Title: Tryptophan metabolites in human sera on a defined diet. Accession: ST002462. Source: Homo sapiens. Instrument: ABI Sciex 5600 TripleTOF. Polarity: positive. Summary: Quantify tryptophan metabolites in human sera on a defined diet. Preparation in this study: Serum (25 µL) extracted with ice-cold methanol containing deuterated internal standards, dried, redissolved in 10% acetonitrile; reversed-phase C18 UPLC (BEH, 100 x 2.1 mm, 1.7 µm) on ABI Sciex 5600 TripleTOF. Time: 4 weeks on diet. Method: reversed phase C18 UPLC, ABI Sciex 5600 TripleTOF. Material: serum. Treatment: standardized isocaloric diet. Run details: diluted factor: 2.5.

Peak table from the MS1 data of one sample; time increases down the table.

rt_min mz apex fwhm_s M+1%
15.07 365.308 1.2e2 37 -
15.07 468.898 6.5e1 14 -
15.10 185.134 2.8e2 11 -
15.10 121.111 2.2e2 16 -
15.10 470.685 1.9e2 18 102
15.10 280.290 1.3e2 23 -
15.10 341.342 9.3e1 16 -
15.10 199.114 8.4e1 76 -
15.10 391.827 7.4e1 14 -
15.14 491.421 2.3e2 23 -
15.14 461.357 2.1e2 16 -
15.14 167.050 1.3e2 99 -
15.14 405.342 1.3e2 18 -
15.14 457.873 1.2e2 28 -
15.14 331.300 9.6e1 18 -
15.18 295.258 2.2e2 16 -
15.18 449.360 1.5e2 23 -
15.18 361.311 1.4e2 39 -
15.18 456.008 1.3e2 18 -
15.18 221.177 1.0e2 30 -
15.18 375.292 1.0e2 14 -
15.22 361.208 6.2e2 11 -
15.22 460.353 6.2e2 16 28
15.22 371.141 4.5e2 14 -
15.22 261.249 4.2e2 14 -
15.22 323.289 4.1e2 11 -
15.22 403.822 3.3e2 69 -
15.22 430.314 3.3e2 12 -
15.22 348.320 3.2e2 16 -
15.22 399.387 3.2e2 18 -
15.22 403.320 3.0e2 30 -
15.22 399.817 3.0e2 14 -
15.22 485.379 3.0e2 23 -
15.22 458.377 2.9e2 14 -
15.22 419.797 2.8e2 39 -
15.22 336.316 2.5e2 28 -
15.22 311.215 2.4e2 7 -
15.22 346.309 2.4e2 16 -
15.22 283.206 2.3e2 14 -
15.22 205.215 2.2e2 16 -
